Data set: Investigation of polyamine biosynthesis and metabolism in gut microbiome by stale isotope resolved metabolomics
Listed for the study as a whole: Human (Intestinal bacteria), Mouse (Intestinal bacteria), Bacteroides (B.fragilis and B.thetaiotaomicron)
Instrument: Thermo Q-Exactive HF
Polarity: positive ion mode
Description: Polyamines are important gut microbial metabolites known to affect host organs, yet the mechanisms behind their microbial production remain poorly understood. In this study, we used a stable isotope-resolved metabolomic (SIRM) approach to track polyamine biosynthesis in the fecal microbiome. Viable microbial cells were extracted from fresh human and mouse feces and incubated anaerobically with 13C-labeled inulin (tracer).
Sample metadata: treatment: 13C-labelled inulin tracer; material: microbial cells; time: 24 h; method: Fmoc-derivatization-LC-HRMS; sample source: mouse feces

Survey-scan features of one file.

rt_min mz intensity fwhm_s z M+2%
3.87 89.0601 4.4e6 8 - -
3.87 83.0860 7.3e5 158 1 -
3.88 136.0213 1.7e6 4 - -
3.88 80.0500 1.1e6 6 - -
3.88 419.2313 2.5e6 5 1 4
3.89 114.0914 2.1e6 3 - -
3.89 85.0652 8.1e5 3 - -
3.90 101.0963 1.5e6 1 - -
3.91 491.2491 2.8e6 5 1 6
3.91 79.0548 1.6e6 3 - -
3.91 427.2907 1.2e6 5 1 -
3.92 88.1125 2.2e6 2 - -
3.92 130.1537 2.0e6 4 - -
3.93 116.0527 1.9e6 2 - -
3.93 259.0530 9.0e5 5 1 -
3.94 104.0497 2.7e6 2 - -
3.94 79.0548 1.5e6 2 - -
3.94 101.0963 1.6e6 3 - -
3.95 279.1698 9.3e5 7 1 -
3.95 130.1988 7.0e5 13 - -
3.96 475.2212 3.4e6 6 1 4
3.96 79.0548 1.7e6 3 - -
3.96 116.0527 1.8e6 3 - -
3.97 130.1539 1.9e6 11 - -
3.98 130.1542 1.9e6 6 - -
3.98 115.1118 1.0e6 4 - -
3.98 102.1279 3.3e6 8 - -
3.98 562.2895 2.6e6 5 1 -
3.98 101.0963 1.5e6 2 - -
3.99 281.6484 6.9e5 5 2 -
3.99 330.1728 8.1e5 6 2 -
3.99 359.6569 6.8e5 6 2 -
4.00 128.1071 9.1e5 7 1 -
4.00 88.1126 1.9e6 2 - -
4.01 114.0914 2.1e6 13 - -
4.01 81.0704 2.1e6 18 - -
4.01 130.1180 6.4e5 10 - -
4.02 136.0213 1.7e6 5 - -
4.02 342.2379 1.0e6 7 1 -
4.02 131.1559 9.8e5 5 - -
4.02 214.9939 6.1e5 5 - -
4.03 130.1547 1.9e6 3 - -
4.03 91.0393 1.8e6 9 - -
4.03 229.1541 1.2e6 6 1 -
4.03 312.1257 9.9e5 6 1 -
4.03 130.1196 7.3e5 3 1 -
4.04 101.0963 1.7e6 8 - -
4.05 87.0809 9.7e5 70 - -
4.05 493.2918 6.3e5 5 - -
4.06 212.1469 1.5e6 8 - -
4.06 238.1068 9.5e5 5 - -
4.06 130.1988 6.7e5 3 - -
4.07 89.0601 4.4e6 9 - -
4.07 85.0652 9.4e5 11 1 -
4.07 115.0390 8.4e5 7 - -
4.07 102.1279 3.2e6 2 - -
4.07 116.0527 1.8e6 3 - -
4.08 343.7021 7.4e5 5 - -
4.09 102.1279 3.2e6 1 - -
4.10 224.0733 6.5e5 5 1 -
4.11 88.1125 1.9e6 3 - -
4.11 79.0547 1.7e6 4 - -
4.11 115.1118 1.1e6 5 - -
4.11 108.0526 9.3e5 10 - -
4.11 89.0601 4.2e6 2 - -
4.11 104.0497 3.4e6 7 - -
4.11 91.0393 1.7e6 3 - -
4.12 130.1988 7.2e5 5 - -
4.12 102.1280 3.2e6 4 - -
4.12 88.1125 1.9e6 3 - -
4.12 136.0213 1.6e6 5 - -
4.13 89.0601 3.9e6 1 - -
4.13 80.0500 1.1e6 3 - -
4.15 116.0527 1.9e6 6 - -
4.15 79.0548 1.6e6 2 - -
4.15 150.0265 8.6e5 53 1 -
4.16 101.0963 1.6e6 1 - -
4.18 89.0601 4.3e6 2 - -
4.18 130.1641 1.8e6 11 - -
4.18 79.0547 1.6e6 7 - -
4.19 136.0213 1.7e6 4 - -
4.19 80.0500 1.1e6 4 - -
4.19 114.0914 2.2e6 5 - -
4.19 108.0526 8.7e5 5 - -
4.20 277.1177 3.9e6 5 - -
4.20 91.0393 1.6e6 2 - -
4.21 88.1125 2.1e6 7 - -
4.24 91.0393 1.7e6 4 - -
4.24 158.0026 3.3e6 38 - -
4.24 80.0500 1.2e6 9 - -
4.25 114.0914 2.1e6 2 - -
4.26 101.0963 1.7e6 7 - -
4.27 114.0914 2.1e6 4 - -
4.27 102.1280 3.4e6 11 - -
4.27 136.0213 1.7e6 6 - -
4.28 79.0547 1.5e6 2 - -
4.29 116.0527 2.0e6 8 - -
4.30 91.0393 1.6e6 1 - -
4.30 101.0963 1.6e6 2 - -
4.30 130.1990 6.9e5 6 - -
4.31 130.1227 1.0e6 2 - -
4.31 89.0601 4.3e6 9 - -
4.32 104.0497 3.7e6 5 1 -
4.32 81.0704 2.0e6 9 - -
4.32 116.0527 1.9e6 2 - -
4.33 108.0526 9.2e5 9 - -
4.34 130.1228 1.0e6 5 - -
4.34 130.1541 2.1e6 7 - -
4.35 505.3013 5.0e6 5 1 6
4.35 114.0914 2.0e6 2 - -
4.35 116.0527 1.9e6 3 - -
4.36 102.1280 3.0e6 2 - -
4.36 130.1189 7.0e5 11 - -
4.38 130.1548 1.8e6 3 - -
4.39 316.1286 2.9e6 5 1 -
4.39 79.0548 1.5e6 1 - -
4.39 115.1118 1.1e6 25 - -
4.39 81.0704 2.1e6 12 - -
4.40 88.1125 1.9e6 3 - -
4.40 116.0527 1.9e6 2 - -
4.41 89.0601 4.5e6 5 - -
4.41 91.0393 1.8e6 9 - -
4.42 430.2427 5.0e6 5 1 -
4.42 114.0914 2.1e6 4 - -
4.43 108.0526 8.8e5 4 - -
4.44 101.0963 1.6e6 5 - -
4.45 80.0500 1.0e6 2 - -
4.46 752.3674 1.6e6 6 1 -
4.46 461.2860 1.2e6 5 1 -
4.46 689.4326 1.0e6 5 1 -
4.47 85.0652 8.9e5 10 - -
4.47 114.0914 2.2e6 5 - -
4.48 751.3641 3.6e6 6 - -
4.48 229.1541 1.3e6 5 1 -
4.48 377.1889 6.6e5 5 2 -
4.48 279.6733 6.3e5 5 2 -
4.48 284.1388 6.2e5 6 1 -
4.50 102.1279 3.2e6 7 - -
4.50 88.1125 2.2e6 4 - -
4.50 101.0963 1.6e6 2 - -
4.51 91.0393 1.8e6 5 - -
4.51 136.0213 1.7e6 3 - -
4.52 104.0497 4.4e6 4 - -
4.52 116.0527 1.9e6 7 - -
4.53 89.0601 4.3e6 9 - -
4.53 101.0963 1.6e6 3 - -
4.54 85.0652 9.4e5 5 - -
4.55 116.0527 1.9e6 2 - -
4.55 91.0393 1.7e6 3 - -
4.55 79.0547 1.7e6 10 - -
4.55 636.3378 1.5e6 5 1 -
4.56 318.6726 1.7e6 5 2 -
4.56 118.0863 8.5e5 56 - -
4.58 758.4065 3.0e6 6 1 -
4.58 88.1125 2.1e6 3 - -
4.58 473.2751 1.9e6 5 1 -
4.59 102.1280 3.3e6 3 - -
4.59 143.0393 8.3e5 87 - -
4.59 114.0914 2.2e6 7 - -
4.59 91.0393 1.7e6 2 1 -
4.59 118.0863 7.6e5 3 - -
4.60 115.1118 1.0e6 3 - -
4.61 91.0393 1.7e6 2 - -
4.62 88.1125 2.1e6 3 - -
4.63 89.0601 4.4e6 6 - -
4.63 79.0548 1.6e6 3 - -
4.65 179.0852 1.8e6 6 1 -
4.65 115.1118 1.0e6 3 - -
4.65 368.2326 6.8e5 5 - -
4.65 370.2393 6.3e5 5 - -
4.66 130.1641 2.0e6 33 - -
4.66 114.0915 2.2e6 1 - -
4.66 130.1191 7.3e5 3 - -
4.67 102.1280 3.5e6 6 - -
4.67 530.2965 3.4e6 5 1 7
4.68 101.0964 1.7e6 7 - -
4.68 130.1985 7.8e5 5 - -
4.68 116.1071 7.1e5 186 - -
4.68 130.1228 1.0e6 5 - -
4.69 158.0026 2.7e6 35 - -
4.69 79.0548 1.5e6 3 - -
4.69 80.0500 1.3e6 6 - -
4.69 265.6518 7.7e5 6 2 -
4.70 89.0601 4.5e6 2 - -
4.70 153.1271 2.9e6 45 - -
4.70 116.0527 2.0e6 3 - -
4.70 179.0634 1.1e6 7 - -
4.70 104.0497 4.2e6 3 - -
4.70 91.0394 1.8e6 5 - -
4.70 115.1118 1.1e6 1 - -
4.71 136.0213 1.7e6 2 - -
4.72 116.0527 2.0e6 7 - -
4.74 114.0914 2.1e6 2 - -
4.74 135.1165 1.4e6 208 - -
4.74 131.1559 1.0e6 8 - -
4.75 81.0704 2.1e6 2 1 -
4.75 136.0213 1.7e6 2 - -
4.76 206.0809 8.1e5 5 1 -
4.76 130.1988 7.9e5 3 - -
4.76 109.1013 6.5e5 232 - -
